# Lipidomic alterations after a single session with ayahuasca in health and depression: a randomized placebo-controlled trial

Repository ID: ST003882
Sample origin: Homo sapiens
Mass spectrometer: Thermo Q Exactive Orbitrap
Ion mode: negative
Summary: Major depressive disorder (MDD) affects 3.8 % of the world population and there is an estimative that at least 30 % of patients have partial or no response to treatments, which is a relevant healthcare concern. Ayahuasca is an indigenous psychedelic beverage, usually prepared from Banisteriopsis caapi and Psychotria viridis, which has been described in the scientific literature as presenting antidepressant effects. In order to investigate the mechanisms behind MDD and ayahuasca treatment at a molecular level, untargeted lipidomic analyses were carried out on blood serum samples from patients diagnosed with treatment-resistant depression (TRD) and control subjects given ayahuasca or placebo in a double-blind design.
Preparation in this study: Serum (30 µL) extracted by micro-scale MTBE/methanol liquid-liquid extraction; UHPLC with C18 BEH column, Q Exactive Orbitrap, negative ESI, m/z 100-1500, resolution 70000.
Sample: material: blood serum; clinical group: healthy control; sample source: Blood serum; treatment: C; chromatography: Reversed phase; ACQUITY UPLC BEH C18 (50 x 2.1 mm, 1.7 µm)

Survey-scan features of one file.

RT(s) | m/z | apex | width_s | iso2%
750 | 409.3321 | 2.3e5 | 18 | -
750 | 194.9886 | 2.3e5 | 14 | -
750 | 475.1747 | 2.2e5 | 12 | -
750 | 471.2594 | 2.1e5 | 3 | -
750 | 395.1839 | 2.1e5 | 26 | -
750 | 353.2698 | 1.8e5 | 9 | -
750 | 591.5719 | 1.7e5 | 9 | -
751 | 227.0537 | 2.8e5 | 43 | -
751 | 197.9632 | 2.3e5 | 12 | -
751 | 297.1706 | 1.9e5 | 5 | -
751 | 537.4881 | 1.7e5 | 11 | -
751 | 201.1497 | 1.6e5 | 7 | -
752 | 478.2291 | 2.4e5 | 4 | -
752 | 477.2699 | 2.0e5 | 4 | -
752 | 337.1060 | 2.0e5 | 11 | -
752 | 141.0921 | 1.5e5 | 9 | -
752 | 423.1794 | 3.2e5 | 107 | -
752 | 159.1026 | 2.5e5 | 65 | -
752 | 353.1994 | 2.4e5 | 7 | -
752 | 211.0977 | 2.3e5 | 9 | -
752 | 127.0401 | 2.1e5 | 18 | -
752 | 257.2396 | 2.1e5 | 12 | -
752 | 401.2543 | 2.1e5 | 12 | -
752 | 153.0227 | 1.8e5 | 9 | -
753 | 333.1921 | 3.4e5 | 85 | -
753 | 392.1565 | 2.4e5 | 37 | -
753 | 137.0608 | 1.7e5 | 9 | -
753 | 299.1134 | 1.6e5 | 4 | -
754 | 168.0302 | 2.1e5 | 18 | -
754 | 443.2286 | 1.7e5 | 7 | -
754 | 127.0765 | 3.1e5 | 117 | -
754 | 327.2178 | 2.3e5 | 19 | -
755 | 155.1078 | 3.8e5 | 79 | -
755 | 319.1399 | 3.1e5 | 99 | -
755 | 101.0608 | 2.5e5 | 14 | -
755 | 287.9944 | 2.4e5 | 53 | -
755 | 394.2704 | 2.0e5 | 13 | -
755 | 291.1451 | 2.0e5 | 9 | -
755 | 343.2491 | 1.8e5 | 14 | -
755 | 420.1876 | 1.5e5 | 8 | -
756 | 126.9051 | 1.9e5 | 33 | -
756 | 495.4420 | 1.8e5 | 16 | -
756 | 141.0124 | 1.8e5 | 6 | -
756 | 129.0306 | 1.8e5 | 17 | -
757 | 195.1027 | 1.6e5 | 7 | -
757 | 311.1499 | 2.4e5 | 12 | -
757 | 424.1805 | 2.1e5 | 6 | -
757 | 431.1919 | 1.9e5 | 7 | -
757 | 383.3167 | 1.8e5 | 6 | -
757 | 501.3069 | 1.8e5 | 6 | -
757 | 301.0108 | 1.6e5 | 11 | -
758 | 337.2052 | 2.0e5 | 7 | -
759 | 321.1556 | 2.1e5 | 27 | -
759 | 280.9789 | 1.8e5 | 11 | -
759 | 122.0329 | 1.7e5 | 13 | -
759 | 457.9988 | 1.7e5 | 9 | -
760 | 112.0768 | 2.5e5 | 40 | -
760 | 233.1030 | 2.3e5 | 14 | -
760 | 549.5249 | 1.8e5 | 10 | -
760 | 225.1497 | 1.8e5 | 11 | -
760 | 323.1690 | 1.8e5 | 9 | -
760 | 469.2214 | 1.7e5 | 11 | -
760 | 353.2159 | 1.5e5 | 6 | -
760 | 427.2341 | 1.5e5 | 6 | -
761 | 198.1136 | 3.1e5 | 82 | -
761 | 385.2233 | 2.3e5 | 16 | -
761 | 317.1242 | 2.1e5 | 9 | -
761 | 447.0353 | 2.0e5 | 9 | -
761 | 343.1400 | 2.0e5 | 9 | -
761 | 431.2654 | 1.7e5 | 5 | -
761 | 287.2229 | 1.5e5 | 8 | -
762 | 450.1982 | 3.0e5 | 57 | -
762 | 380.1573 | 2.7e5 | 20 | -
762 | 360.0168 | 2.6e5 | 58 | -
762 | 776.6150 | 2.5e5 | 6 | -
762 | 475.1746 | 1.8e5 | 6 | -
762 | 481.2211 | 1.7e5 | 8 | -
762 | 341.2230 | 1.5e5 | 9 | -
762 | 403.2698 | 2.4e5 | 11 | -
762 | 436.1823 | 2.1e5 | 35 | -
762 | 453.2262 | 1.9e5 | 6 | -
762 | 395.1663 | 1.9e5 | 11 | -
763 | 447.2236 | 2.2e5 | 15 | -
763 | 297.1706 | 2.0e5 | 13 | -
763 | 531.2818 | 1.8e5 | 6 | -
763 | 282.9809 | 1.5e5 | 9 | -
763 | 523.0206 | 1.4e5 | 12 | -
764 | 341.1371 | 3.2e5 | 105 | -
764 | 264.1606 | 2.2e5 | 7 | -
764 | 477.2705 | 2.2e5 | 6 | -
764 | 478.2294 | 2.0e5 | 14 | -
764 | 361.0122 | 1.7e5 | 10 | -
765 | 125.9948 | 3.3e5 | 65 | -
765 | 277.1294 | 1.7e5 | 18 | -
765 | 328.1840 | 1.5e5 | 6 | -
765 | 117.0558 | 2.0e5 | 15 | -
766 | 670.5737 | 2.1e5 | 6 | -
766 | 323.2209 | 1.9e5 | 6 | -
766 | 397.2448 | 1.5e5 | 6 | -
766 | 425.1586 | 1.5e5 | 6 | -
767 | 643.5547 | 2.9e5 | 50 | -
767 | 343.0371 | 2.5e5 | 26 | -
767 | 153.0228 | 2.3e5 | 10 | -
767 | 419.2650 | 2.2e5 | 14 | -
767 | 509.3539 | 2.1e5 | 17 | -
767 | 243.1965 | 1.8e5 | 12 | -
767 | 455.2056 | 1.6e5 | 10 | -
767 | 165.0669 | 2.0e5 | 27 | -
767 | 257.2395 | 2.0e5 | 11 | -
767 | 369.1685 | 1.6e5 | 12 | -
767 | 459.2236 | 1.6e5 | 13 | -
768 | 135.0452 | 1.8e5 | 8 | -
768 | 361.9893 | 1.7e5 | 14 | -
769 | 359.2440 | 1.9e5 | 10 | -
769 | 186.0313 | 1.9e5 | 12 | -
769 | 279.1638 | 1.6e5 | 10 | -
770 | 385.1874 | 2.5e5 | 25 | -
770 | 425.2760 | 2.0e5 | 19 | -
770 | 317.1242 | 2.0e5 | 12 | -
770 | 438.1982 | 1.7e5 | 7 | -
770 | 281.1159 | 1.4e5 | 7 | -
770 | 494.2244 | 3.2e5 | 43 | -
770 | 397.1999 | 2.4e5 | 23 | -
770 | 355.1529 | 2.3e5 | 33 | -
770 | 281.0369 | 1.8e5 | 26 | -
771 | 367.1528 | 3.2e5 | 41 | -
771 | 323.0905 | 1.8e5 | 17 | -
771 | 125.0972 | 1.6e5 | 8 | -
772 | 309.1112 | 3.4e5 | 45 | -
772 | 411.1793 | 3.4e5 | 16 | -
772 | 325.1423 | 2.6e5 | 50 | -
772 | 293.1162 | 2.2e5 | 22 | -
772 | 389.2905 | 1.4e5 | 10 | -
772 | 369.1918 | 1.4e5 | 5 | -
772 | 369.2646 | 1.3e5 | 5 | -
773 | 408.1511 | 2.2e5 | 6 | -
773 | 325.1060 | 2.2e5 | 28 | -
773 | 407.1481 | 2.0e5 | 12 | -
773 | 459.3267 | 1.8e5 | 7 | -
773 | 419.2654 | 1.6e5 | 5 | -
773 | 357.1322 | 1.5e5 | 6 | -
773 | 425.1950 | 2.3e5 | 26 | -
773 | 334.9703 | 2.1e5 | 7 | -
773 | 179.9556 | 2.1e5 | 17 | -
773 | 445.2079 | 2.1e5 | 17 | -
773 | 420.1875 | 2.0e5 | 10 | -
773 | 357.2283 | 1.7e5 | 4 | -
773 | 452.2142 | 1.7e5 | 8 | -
773 | 549.5248 | 1.5e5 | 5 | -
773 | 149.0608 | 1.4e5 | 7 | -
774 | 217.0138 | 2.4e5 | 5 | -
774 | 425.3276 | 2.1e5 | 17 | -
774 | 204.0265 | 1.9e5 | 7 | -
774 | 391.1979 | 1.8e5 | 9 | -
774 | 480.2456 | 1.5e5 | 3 | -
774 | 129.0306 | 1.4e5 | 10 | -
775 | 139.0765 | 1.7e5 | 9 | -
775 | 287.0450 | 1.3e5 | 4 | -
775 | 295.0954 | 3.4e5 | 44 | -
775 | 279.1006 | 3.2e5 | 41 | -
775 | 353.1735 | 2.2e5 | 40 | -
775 | 295.1316 | 2.0e5 | 22 | -
775 | 411.1618 | 1.7e5 | 16 | -
776 | 351.1217 | 3.7e5 | 51 | -
776 | 335.1267 | 3.5e5 | 50 | -
776 | 255.0877 | 2.6e5 | 51 | -
776 | 422.2047 | 2.1e5 | 8 | -
776 | 403.2702 | 2.0e5 | 14 | -
776 | 286.9692 | 1.8e5 | 9 | -
776 | 297.1111 | 1.8e5 | 14 | -
776 | 329.1972 | 1.8e5 | 15 | -
776 | 434.2031 | 1.7e5 | 7 | -
776 | 355.1349 | 1.6e5 | 6 | -
777 | 397.1620 | 3.0e5 | 40 | -
777 | 395.1661 | 1.9e5 | 11 | -
777 | 561.3272 | 1.8e5 | 6 | -
777 | 347.2078 | 1.6e5 | 9 | -
777 | 137.0609 | 1.2e5 | 4 | -
778 | 363.1218 | 1.9e5 | 15 | -
778 | 449.1950 | 1.6e5 | 10 | -
778 | 425.1591 | 1.4e5 | 4 | -
779 | 467.2059 | 3.4e5 | 30 | -
779 | 381.1686 | 3.0e5 | 69 | -
779 | 206.9746 | 2.9e5 | 17 | -
779 | 351.1579 | 2.4e5 | 34 | -
779 | 135.0452 | 2.1e5 | 6 | -
779 | 465.2262 | 2.0e5 | 13 | -
779 | 377.1373 | 1.7e5 | 5 | -
779 | 153.0227 | 1.7e5 | 6 | -
779 | 413.1949 | 1.4e5 | 10 | -
780 | 307.0956 | 3.4e5 | 87 | -
780 | 253.0849 | 2.3e5 | 6 | -
780 | 155.9111 | 2.2e5 | 14 | -
780 | 157.9082 | 1.9e5 | 9 | -
780 | 411.2149 | 1.6e5 | 5 | -
780 | 427.1740 | 1.4e5 | 6 | -
780 | 152.9366 | 1.2e5 | 7 | -
781 | 144.8697 | 3.0e5 | 15 | -
781 | 321.1112 | 3.0e5 | 15 | -
781 | 241.0713 | 2.6e5 | 50 | -
781 | 328.1686 | 2.0e5 | 4 | -
781 | 383.1438 | 3.5e5 | 82 | -
781 | 173.8857 | 3.4e5 | 17 | -
781 | 339.1580 | 2.5e5 | 49 | -
781 | 197.0820 | 2.2e5 | 30 | -
781 | 517.3007 | 1.9e5 | 9 | -
781 | 435.2154 | 1.7e5 | 16 | -
781 | 498.1707 | 1.6e5 | 9 | -
782 | 369.1278 | 3.5e5 | 45 | -
782 | 108.9965 | 3.4e5 | 82 | -
782 | 410.1628 | 3.4e5 | 79 | -
782 | 293.0800 | 2.9e5 | 55 | -
782 | 519.1491 | 2.8e5 | 95 | -
782 | 395.1838 | 2.7e5 | 35 | -
782 | 323.1266 | 2.6e5 | 41 | -
782 | 146.8668 | 2.5e5 | 14 | -
782 | 380.1568 | 2.0e5 | 12 | -
782 | 509.2524 | 1.9e5 | 29 | -
782 | 275.1139 | 1.8e5 | 6 | -
782 | 377.1733 | 1.7e5 | 6 | -
782 | 248.5818 | 1.6e5 | 4 | -
782 | 469.2212 | 1.5e5 | 6 | -
782 | 453.1900 | 1.5e5 | 9 | -
783 | 349.1422 | 3.5e5 | 29 | -
783 | 451.2108 | 3.4e5 | 79 | -
783 | 243.0874 | 3.0e5 | 78 | -
783 | 437.1951 | 2.8e5 | 30 | -
783 | 337.1424 | 2.6e5 | 51 | -
783 | 182.9500 | 2.5e5 | 35 | -
783 | 335.2360 | 2.3e5 | 16 | -
783 | 395.1479 | 2.1e5 | 28 | -
783 | 424.1796 | 2.0e5 | 27 | -
783 | 182.9887 | 1.9e5 | 4 | -
783 | 313.2749 | 1.8e5 | 6 | -
783 | 457.2806 | 1.7e5 | 4 | -
783 | 487.2551 | 1.6e5 | 10 | -
783 | 478.2298 | 2.6e5 | 21 | -
783 | 447.2240 | 2.4e5 | 4 | -
783 | 438.1982 | 2.2e5 | 9 | -
783 | 200.9047 | 2.1e5 | 12 | -
783 | 285.2708 | 1.9e5 | 11 | -
783 | 168.0302 | 1.9e5 | 9 | -
783 | 357.1322 | 1.8e5 | 6 | -
783 | 356.1716 | 1.2e5 | 6 | -
784 | 175.0013 | 2.4e5 | 19 | -
784 | 343.2124 | 1.7e5 | 14 | -
784 | 496.2400 | 1.6e5 | 6 | -
785 | 357.2284 | 1.6e5 | 9 | -
786 | 269.1030 | 2.0e5 | 4 | -
786 | 399.2388 | 1.9e5 | 20 | -
786 | 277.9363 | 2.5e5 | 29 | -
786 | 297.1346 | 1.8e5 | 10 | -
786 | 247.1187 | 1.6e5 | 10 | -
786 | 422.3021 | 1.5e5 | 4 | -
787 | 396.1464 | 3.4e5 | 68 | -
787 | 492.2458 | 2.9e5 | 12 | -
787 | 531.2832 | 2.7e5 | 9 | -
787 | 259.0824 | 2.6e5 | 25 | -
787 | 355.2856 | 2.6e5 | 6 | -
787 | 536.2712 | 2.5e5 | 6 | -
787 | 283.1185 | 2.0e5 | 4 | -
787 | 397.3323 | 2.0e5 | 9 | -
787 | 253.1438 | 1.6e5 | 4 | -
788 | 197.9302 | 3.7e5 | 29 | -
788 | 484.3125 | 3.5e5 | 42 | -
788 | 367.2619 | 2.0e5 | 11 | -
788 | 325.2008 | 2.0e5 | 8 | -
788 | 289.1656 | 1.8e5 | 5 | -
788 | 354.0135 | 3.0e5 | 22 | -
788 | 334.9174 | 2.9e5 | 14 | -
788 | 313.1295 | 2.5e5 | 22 | -
788 | 116.9209 | 2.0e5 | 24 | -
789 | 116.9286 | 3.9e5 | 43 | -
789 | 217.0133 | 2.6e5 | 12 | -
789 | 395.1661 | 1.9e5 | 9 | -
789 | 141.0532 | 1.6e5 | 8 | -
789 | 390.8794 | 1.5e5 | 5 | -
790 | 323.0212 | 3.1e5 | 19 | -
790 | 187.0613 | 2.6e5 | 61 | -
790 | 229.0716 | 2.1e5 | 6 | -
790 | 135.0452 | 1.8e5 | 17 | -
790 | 475.1748 | 1.7e5 | 3 | -
790 | 126.0924 | 1.6e5 | 9 | -
791 | 225.9946 | 2.8e5 | 23 | -
791 | 203.0926 | 2.6e5 | 70 | -
791 | 241.0568 | 2.4e5 | 14 | -
791 | 299.1137 | 2.0e5 | 17 | -
791 | 375.2390 | 1.9e5 | 5 | -
791 | 233.1030 | 1.8e5 | 6 | -
791 | 180.0667 | 1.6e5 | 7 | -
791 | 261.1345 | 1.4e5 | 11 | -
791 | 338.9373 | 3.0e5 | 15 | -
791 | 519.2404 | 2.2e5 | 13 | -
791 | 149.0094 | 2.0e5 | 17 | -
791 | 145.0870 | 1.9e5 | 18 | -
791 | 420.9404 | 1.8e5 | 9 | -
791 | 257.0521 | 1.8e5 | 11 | -
791 | 387.1663 | 1.7e5 | 6 | -
791 | 431.0299 | 1.6e5 | 8 | -
792 | 615.3237 | 3.3e5 | 27 | -
792 | 365.9561 | 2.3e5 | 11 | -
793 | 389.0767 | 3.5e5 | 25 | -
793 | 551.0324 | 2.8e5 | 13 | -
793 | 282.9756 | 2.3e5 | 11 | -
793 | 264.1606 | 2.1e5 | 23 | -
793 | 496.9266 | 2.1e5 | 11 | -
793 | 299.2227 | 1.6e5 | 10 | -
793 | 163.0400 | 1.5e5 | 7 | -
793 | 283.1552 | 2.5e5 | 12 | -
793 | 473.2391 | 2.4e5 | 8 | -
793 | 547.3109 | 2.3e5 | 11 | -
793 | 425.0535 | 2.3e5 | 10 | -
793 | 443.0458 | 2.2e5 | 17 | -
793 | 399.2026 | 2.1e5 | 33 | -
793 | 206.9945 | 1.8e5 | 5 | -
793 | 168.0302 | 1.6e5 | 8 | -
793 | 291.1450 | 1.5e5 | 10 | -
794 | 416.9203 | 3.3e5 | 14 | -
794 | 364.9787 | 2.8e5 | 11 | -
794 | 194.9886 | 2.7e5 | 9 | -
794 | 385.1869 | 2.6e5 | 4 | -
794 | 159.9756 | 2.1e5 | 31 | -
794 | 269.1394 | 1.6e5 | 7 | -
794 | 258.0231 | 1.5e5 | 8 | -
795 | 301.0777 | 3.4e5 | 23 | -
795 | 526.9877 | 3.1e5 | 9 | -
795 | 203.0094 | 3.0e5 | 11 | -
795 | 225.0381 | 2.4e5 | 9 | -
795 | 283.1186 | 2.1e5 | 6 | -
795 | 340.9344 | 2.0e5 | 9 | -
795 | 341.1088 | 2.0e5 | 4 | -
795 | 422.9905 | 1.9e5 | 14 | -
795 | 361.9893 | 1.9e5 | 4 | -
795 | 479.3229 | 1.8e5 | 11 | -
795 | 472.0038 | 1.6e5 | 7 | -
795 | 197.0438 | 1.5e5 | 9 | -
796 | 602.9740 | 3.8e5 | 12 | -
796 | 100.9336 | 3.4e5 | 64 | -
796 | 441.9422 | 3.3e5 | 18 | -
796 | 307.9977 | 3.1e5 | 11 | -
796 | 250.9816 | 2.6e5 | 21 | -
796 | 449.0977 | 1.6e5 | 9 | -
796 | 468.3084 | 3.7e5 | 27 | -
796 | 169.0507 | 2.9e5 | 13 | -
796 | 197.0821 | 2.3e5 | 8 | -
796 | 125.0972 | 2.2e5 | 6 | -
796 | 297.0083 | 1.9e5 | 9 | -
796 | 244.0439 | 1.9e5 | 5 | -
797 | 224.0233 | 3.0e5 | 20 | -
797 | 547.9899 | 2.7e5 | 18 | -
797 | 319.0337 | 2.5e5 | 18 | -
797 | 358.9463 | 2.2e5 | 9 | -
797 | 345.2282 | 2.0e5 | 13 | -
797 | 207.0662 | 2.0e5 | 15 | -
798 | 414.9235 | 3.8e5 | 18 | -
798 | 437.0270 | 2.2e5 | 10 | -
798 | 199.0528 | 1.7e5 | 9 | -
798 | 376.1957 | 1.6e5 | 4 | -
798 | 216.9165 | 3.8e5 | 13 | -
798 | 287.0448 | 3.6e5 | 19 | -
798 | 483.0014 | 3.0e5 | 13 | -
798 | 709.0213 | 2.9e5 | 12 | -
798 | 303.0399 | 2.4e5 | 12 | -
798 | 199.0612 | 2.4e5 | 7 | -
798 | 333.1560 | 2.1e5 | 7 | -
798 | 271.1554 | 2.0e5 | 24 | -
798 | 260.9816 | 1.8e5 | 9 | -
798 | 229.0446 | 1.5e5 | 11 | -
799 | 209.0044 | 3.6e5 | 16 | -
799 | 613.0021 | 3.5e5 | 9 | -
799 | 424.9524 | 3.3e5 | 12 | -
799 | 315.0402 | 2.7e5 | 8 | -
799 | 368.0067 | 1.9e5 | 7 | -
800 | 208.9348 | 3.2e5 | 14 | -
800 | 623.9758 | 2.7e5 | 15 | -
800 | 169.0170 | 2.6e5 | 23 | -
800 | 141.0612 | 2.4e5 | 18 | -
800 | 418.9686 | 2.4e5 | 15 | -
800 | 385.0429 | 2.3e5 | 7 | -
800 | 203.0926 | 2.2e5 | 4 | -
800 | 425.0537 | 2.0e5 | 9 | -
801 | 129.9757 | 3.0e5 | 12 | -
801 | 122.0611 | 2.0e5 | 10 | -
801 | 461.2398 | 1.9e5 | 12 | -
801 | 260.9463 | 3.7e5 | 7 | -
801 | 141.0123 | 3.7e5 | 9 | -
801 | 383.0143 | 3.0e5 | 19 | -
801 | 417.3223 | 2.9e5 | 9 | -
801 | 678.9578 | 2.7e5 | 17 | -
801 | 785.0072 | 2.6e5 | 17 | -
801 | 286.0033 | 2.6e5 | 53 | -
801 | 183.0330 | 2.5e5 | 12 | -
801 | 232.9790 | 2.2e5 | 4 | -
801 | 340.9874 | 2.2e5 | 11 | -
801 | 517.3018 | 2.2e5 | 8 | -
801 | 412.8959 | 2.1e5 | 9 | -
801 | 506.9549 | 1.7e5 | 10 | -
801 | 692.9971 | 1.5e5 | 7 | -
802 | 213.0769 | 3.2e5 | 32 | -
802 | 492.9603 | 3.0e5 | 13 | -
